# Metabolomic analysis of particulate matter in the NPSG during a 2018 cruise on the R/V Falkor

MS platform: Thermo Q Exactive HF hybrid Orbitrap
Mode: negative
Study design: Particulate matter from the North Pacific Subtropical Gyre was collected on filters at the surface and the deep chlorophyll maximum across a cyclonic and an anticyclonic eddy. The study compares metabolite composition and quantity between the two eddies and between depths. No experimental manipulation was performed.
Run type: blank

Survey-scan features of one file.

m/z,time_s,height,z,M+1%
239.140,116,1.2e5,-,-
315.145,116,1.1e5,-,-
99.019,117,4.3e5,-,-
93.008,117,3.1e5,-,-
187.062,117,2.9e5,-,-
74.024,117,2.6e5,-,-
67.029,117,2.1e5,-,-
76.987,117,2.0e5,-,-
164.046,117,2.0e5,-,-
152.046,117,2.0e5,-,-
191.057,117,1.9e5,-,-
113.035,117,1.9e5,-,-
110.043,117,1.9e5,-,-
138.030,117,1.8e5,-,-
166.061,117,1.8e5,-,-
160.062,117,1.7e5,-,-
150.030,117,1.6e5,-,-
139.050,117,1.5e5,-,-
146.054,117,1.4e5,-,-
80.011,117,1.3e5,-,-
107.037,117,1.2e5,-,-
179.057,117,1.1e5,-,-
117.091,117,9.1e4,-,-
242.176,118,2.0e5,-,-
305.125,118,1.1e5,-,-
135.030,119,1.3e5,-,-
277.166,119,1.1e5,-,-
260.122,119,9.2e4,-,-
136.051,120,7.4e5,-,-
147.067,120,7.1e5,-,-
163.062,120,7.0e5,-,-
133.051,120,6.7e5,-,-
186.078,120,6.2e5,-,-
175.062,120,5.9e5,-,-
173.082,120,4.9e5,-,-
146.071,120,4.8e5,-,-
189.078,120,4.3e5,-,-
160.911,120,4.0e5,-,-
129.091,120,3.9e5,-,-
90.009,120,3.8e5,-,-
172.062,120,3.2e5,-,-
133.040,120,3.2e5,-,-
200.094,120,3.0e5,-,-
216.089,120,2.9e5,-,-
225.089,120,2.7e5,-,-
202.073,120,2.7e5,-,-
116.024,120,2.6e5,-,-
183.067,120,2.5e5,-,-
184.062,120,2.4e5,-,-
160.051,120,2.3e5,-,-
204.089,120,1.9e5,-,-
228.089,120,1.8e5,-,-
140.046,120,1.7e5,-,-
158.072,120,1.7e5,-,-
239.105,120,1.6e5,-,-
200.057,120,1.6e5,-,-
142.040,120,1.5e5,-,-
174.067,120,1.5e5,-,-
243.100,120,1.3e5,-,-
193.072,120,1.3e5,-,-
227.105,120,1.3e5,-,-
203.057,120,1.2e5,-,-
95.060,120,1.0e5,-,-
185.027,121,6.8e5,-,-
158.911,121,3.2e5,-,-
176.843,121,3.0e5,-,-
178.843,121,2.0e5,-,-
246.930,121,1.3e5,-,-
119.024,122,2.4e5,-,-
180.839,122,2.1e5,-,-
188.094,122,1.2e5,-,-
84.019,124,1.0e5,-,-
245.139,124,9.6e4,-,-
114.935,125,3.5e5,-,-
127.039,126,2.5e5,-,-
383.097,126,2.3e5,-,-
145.086,126,1.5e5,-,-
60.979,126,1.2e5,-,-
214.080,126,1.0e5,-,-
123.055,126,7.2e5,-,-
150.066,126,6.9e5,-,-
107.043,126,6.0e5,-,-
111.055,126,5.1e5,-,-
138.066,126,4.6e5,-,-
95.024,126,4.2e5,-,-
110.035,126,4.1e5,-,-
108.019,126,3.5e5,-,-
189.078,126,3.4e5,-,-
121.040,126,3.1e5,-,-
111.019,126,2.8e5,-,-
135.055,126,2.4e5,-,-
165.077,126,2.2e5,-,-
69.008,126,2.1e5,-,-
96.008,126,2.1e5,-,-
162.078,126,1.7e5,-,-
160.062,126,1.4e5,-,-
127.050,126,1.4e5,-,-
112.984,126,1.1e5,-,-
107.024,127,5.5e5,-,-
60.870,127,4.7e5,-,-
